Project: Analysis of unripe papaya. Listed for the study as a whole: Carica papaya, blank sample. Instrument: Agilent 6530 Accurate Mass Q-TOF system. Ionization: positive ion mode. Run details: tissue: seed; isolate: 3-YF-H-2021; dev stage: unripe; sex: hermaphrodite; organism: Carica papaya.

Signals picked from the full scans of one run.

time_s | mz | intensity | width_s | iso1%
2019 | 103.954 | 1.2e3 | 29 | -
2019 | 226.178 | 1.2e3 | 3 | -
2019 | 172.097 | 2.0e3 | 1 | -
2019 | 205.136 | 1.3e3 | 5 | -
2019 | 427.309 | 1.2e3 | 1 | 50
2019 | 493.351 | 1.2e3 | 3 | -
2020 | 151.096 | 1.3e3 | 7 | -
2021 | 284.328 | 1.2e3 | 9 | -
2021 | 172.094 | 2.0e3 | 1 | -
2022 | 337.213 | 3.6e3 | 5 | 30
2022 | 452.316 | 1.6e3 | 3 | -
2022 | 418.292 | 1.5e3 | 5 | -
2023 | 452.323 | 1.5e3 | 1 | -
2023 | 107.069 | 2.3e3 | 12 | -
2023 | 240.130 | 1.5e3 | 15 | -
2023 | 457.269 | 1.3e3 | 6 | -
2023 | 122.095 | 1.2e3 | 15 | -
2023 | 275.253 | 1.8e3 | 12 | -
2024 | 293.173 | 3.0e3 | 5 | -
2024 | 172.096 | 2.1e3 | 10 | -
2024 | 117.091 | 1.4e3 | 16 | -
2024 | 144.980 | 1.2e3 | 22 | -
2024 | 369.119 | 1.5e3 | 4 | -
2025 | 421.319 | 1.4e3 | 16 | -
2025 | 270.168 | 1.6e3 | 6 | -
2026 | 304.294 | 1.3e3 | 15 | -
2027 | 452.320 | 1.8e3 | 6 | -
2027 | 240.130 | 1.3e3 | 10 | -
2027 | 158.081 | 1.2e3 | 6 | -
2027 | 130.049 | 1.7e3 | 34 | -
2028 | 244.189 | 1.3e3 | 6 | -
2028 | 628.369 | 1.3e3 | 18 | -
2029 | 469.393 | 1.4e3 | 1 | -
2029 | 226.178 | 1.2e3 | 37 | -
2031 | 270.170 | 1.2e3 | 5 | -
2031 | 193.142 | 1.2e3 | 1 | -
2032 | 452.317 | 1.6e3 | 1 | -
2032 | 405.235 | 3.0e3 | 5 | -
2032 | 448.294 | 1.7e3 | 5 | -
2033 | 330.159 | 2.4e3 | 6 | -
2033 | 447.268 | 1.4e3 | 6 | -
2033 | 185.083 | 2.6e3 | 5 | -
2033 | 129.017 | 2.1e3 | 7 | -
2033 | 139.001 | 2.0e3 | 4 | -
2034 | 273.094 | 2.1e3 | 5 | -
2034 | 259.155 | 1.3e3 | 4 | -
2034 | 827.433 | 1.2e3 | 4 | 55
2034 | 157.011 | 1.2e3 | 6 | -
2034 | 361.219 | 3.7e3 | 5 | 23
2034 | 259.151 | 1.6e3 | 5 | -
2034 | 304.295 | 1.2e3 | 3 | -
2035 | 405.293 | 2.0e3 | 11 | -
2035 | 462.289 | 1.3e3 | 5 | -
2035 | 171.146 | 2.7e3 | 79 | -
2035 | 172.095 | 1.9e3 | 10 | -
2035 | 427.308 | 1.5e3 | 4 | -
2035 | 449.323 | 1.2e3 | 10 | -
2035 | 228.193 | 2.5e3 | 6 | -
2035 | 193.142 | 1.2e3 | 12 | -
2036 | 441.296 | 2.3e3 | 8 | -
2037 | 228.226 | 2.0e3 | 6 | -
2037 | 290.236 | 1.9e3 | 3 | -
2037 | 358.293 | 1.4e3 | 5 | -
2038 | 438.373 | 1.3e3 | 15 | -
2038 | 171.146 | 3.9e3 | 33 | -
2039 | 284.327 | 1.2e3 | 10 | -
2039 | 358.290 | 1.5e3 | 5 | -
2040 | 307.265 | 1.2e3 | 7 | -
2041 | 288.218 | 1.5e3 | 2 | -
2041 | 306.266 | 3.0e3 | 2 | -
2041 | 264.193 | 1.3e3 | 3 | -
2042 | 350.322 | 2.1e3 | 8 | -
2044 | 358.290 | 1.4e3 | 3 | -
2045 | 450.351 | 1.6e3 | 3 | -
2046 | 424.359 | 1.5e3 | 6 | 41
2046 | 172.097 | 1.8e3 | 1 | -
2047 | 297.240 | 1.5e3 | 5 | -
2047 | 289.245 | 1.3e3 | 3 | -
2048 | 477.364 | 1.4e3 | 13 | 38
2048 | 434.274 | 1.6e3 | 11 | -
2049 | 358.292 | 1.8e3 | 10 | -
2049 | 340.390 | 2.4e3 | 18 | -
2049 | 130.049 | 1.5e3 | 15 | -
2049 | 117.091 | 1.2e3 | 12 | -
2049 | 207.160 | 1.2e3 | 9 | -
2050 | 304.245 | 3.2e3 | 5 | -
2050 | 427.312 | 1.2e3 | 1 | -
2050 | 172.099 | 2.0e3 | 3 | -
2051 | 440.352 | 1.3e3 | 16 | -
2051 | 329.154 | 1.2e3 | 3 | -
2051 | 240.130 | 1.2e3 | 10 | -
2051 | 449.329 | 1.4e3 | 15 | -
2052 | 270.168 | 1.4e3 | 5 | -
2053 | 392.285 | 1.2e3 | 21 | -
2054 | 240.128 | 1.2e3 | 2 | -
2054 | 172.097 | 2.1e3 | 11 | -
2055 | 230.245 | 1.6e3 | 36 | -
2055 | 304.290 | 1.2e3 | 1 | -
2056 | 520.266 | 2.7e3 | 5 | 32
2056 | 491.227 | 1.4e3 | 5 | -
2056 | 424.357 | 1.2e3 | 8 | -
2057 | 369.164 | 1.8e3 | 4 | -
2057 | 452.322 | 2.1e3 | 43 | -
2057 | 391.280 | 3.1e3 | 53 | -
2058 | 528.403 | 1.3e3 | 2 | -
2058 | 130.050 | 1.6e3 | 11 | -
2058 | 584.479 | 1.7e3 | 6 | -
2059 | 452.327 | 1.4e3 | 3 | -
2060 | 340.232 | 1.6e3 | 7 | -
2060 | 207.158 | 1.2e3 | 7 | -
2060 | 280.260 | 2.5e3 | 10 | -
2060 | 287.222 | 1.3e3 | 4 | -
2061 | 427.305 | 2.1e3 | 12 | -
2061 | 457.267 | 1.7e3 | 7 | -
2061 | 392.288 | 1.3e3 | 8 | -
2061 | 427.370 | 1.2e3 | 12 | -
2062 | 451.355 | 1.2e3 | 11 | -
2063 | 449.329 | 1.3e3 | 1 | -
2063 | 270.167 | 1.2e3 | 7 | -
2063 | 304.294 | 1.2e3 | 4 | -
2065 | 207.161 | 1.2e3 | 7 | -
2065 | 441.298 | 2.9e3 | 73 | 32
2065 | 275.254 | 2.7e3 | 11 | -
2066 | 352.305 | 1.2e3 | 4 | -
2066 | 457.271 | 1.4e3 | 11 | -
2068 | 117.092 | 1.3e3 | 12 | -
2068 | 207.158 | 1.2e3 | 4 | -
2068 | 494.166 | 1.2e3 | 5 | -
2068 | 297.079 | 1.8e3 | 4 | 28
2068 | 223.064 | 1.7e3 | 5 | -
2069 | 371.099 | 2.2e3 | 6 | -
2069 | 449.331 | 1.2e3 | 3 | -
2070 | 226.179 | 1.3e3 | 9 | -
2070 | 329.157 | 1.2e3 | 6 | -
2071 | 240.131 | 1.4e3 | 3 | -
2071 | 172.096 | 3.0e3 | 34 | -
2072 | 477.363 | 1.7e3 | 21 | -
2072 | 193.143 | 1.2e3 | 14 | -
2072 | 205.140 | 1.6e3 | 3 | -
2072 | 427.369 | 1.4e3 | 9 | -
2072 | 355.283 | 1.2e3 | 5 | -
2072 | 421.318 | 2.9e3 | 16 | -
2072 | 304.237 | 1.3e3 | 2 | -
2072 | 280.157 | 1.2e3 | 2 | -
2073 | 372.308 | 1.5e3 | 4 | -
2073 | 279.227 | 1.6e3 | 5 | -
2074 | 228.194 | 2.9e3 | 45 | -
2074 | 240.129 | 1.3e3 | 5 | -
2074 | 350.322 | 1.3e3 | 11 | -
2074 | 380.332 | 1.2e3 | 21 | -
2074 | 280.160 | 1.2e3 | 10 | -
2075 | 130.050 | 1.8e3 | 18 | -
2075 | 226.178 | 1.4e3 | 11 | -
2075 | 427.365 | 1.3e3 | 3 | -
2075 | 244.187 | 1.2e3 | 4 | -
2075 | 392.285 | 1.5e3 | 48 | -
2076 | 158.081 | 1.2e3 | 29 | -
2076 | 570.453 | 1.3e3 | 13 | -
2076 | 457.272 | 1.2e3 | 4 | -
2077 | 155.150 | 1.2e3 | 3 | -
2077 | 244.190 | 1.3e3 | 5 | -
2077 | 451.355 | 1.2e3 | 12 | -
2077 | 382.433 | 1.3e3 | 3 | -
2078 | 427.308 | 1.2e3 | 3 | 43
2078 | 477.367 | 1.2e3 | 4 | -
2078 | 421.316 | 1.8e3 | 3 | -
2078 | 240.130 | 1.2e3 | 8 | -
2079 | 457.276 | 1.2e3 | 1 | -
2079 | 275.162 | 1.2e3 | 3 | -
2080 | 410.367 | 1.4e3 | 9 | -
2081 | 419.470 | 1.3e3 | 5 | -
2082 | 526.426 | 1.6e3 | 8 | -
2082 | 304.292 | 1.2e3 | 7 | -
2082 | 452.336 | 1.5e3 | 2 | -
2083 | 410.371 | 1.2e3 | 2 | -
2083 | 155.150 | 1.2e3 | 5 | -
2084 | 336.303 | 1.4e3 | 2 | -
2084 | 424.355 | 1.2e3 | 2 | -
2084 | 404.159 | 1.3e3 | 6 | 31
2084 | 526.423 | 1.8e3 | 1 | -
2085 | 261.108 | 2.6e3 | 33 | -
2085 | 114.090 | 1.8e3 | 31 | -
2086 | 336.299 | 1.7e3 | 5 | -
2086 | 427.369 | 1.5e3 | 15 | -
2086 | 326.304 | 1.2e3 | 5 | -
2087 | 482.400 | 2.2e3 | 12 | 34
2087 | 205.139 | 1.2e3 | 6 | -
2088 | 251.044 | 1.5e3 | 5 | -
2089 | 244.189 | 1.3e3 | 6 | -
2089 | 137.059 | 2.2e3 | 5 | -
2089 | 245.116 | 1.4e3 | 3 | -
2090 | 357.239 | 3.7e3 | 6 | -
2090 | 628.370 | 2.1e3 | 96 | -
2090 | 452.324 | 1.8e3 | 1 | -
2090 | 281.152 | 1.5e3 | 6 | -
2090 | 283.168 | 1.3e3 | 5 | -
2090 | 484.381 | 1.2e3 | 30 | -
2091 | 427.370 | 1.5e3 | 4 | -
2091 | 226.177 | 1.3e3 | 8 | -
2092 | 343.208 | 2.5e3 | 5 | -
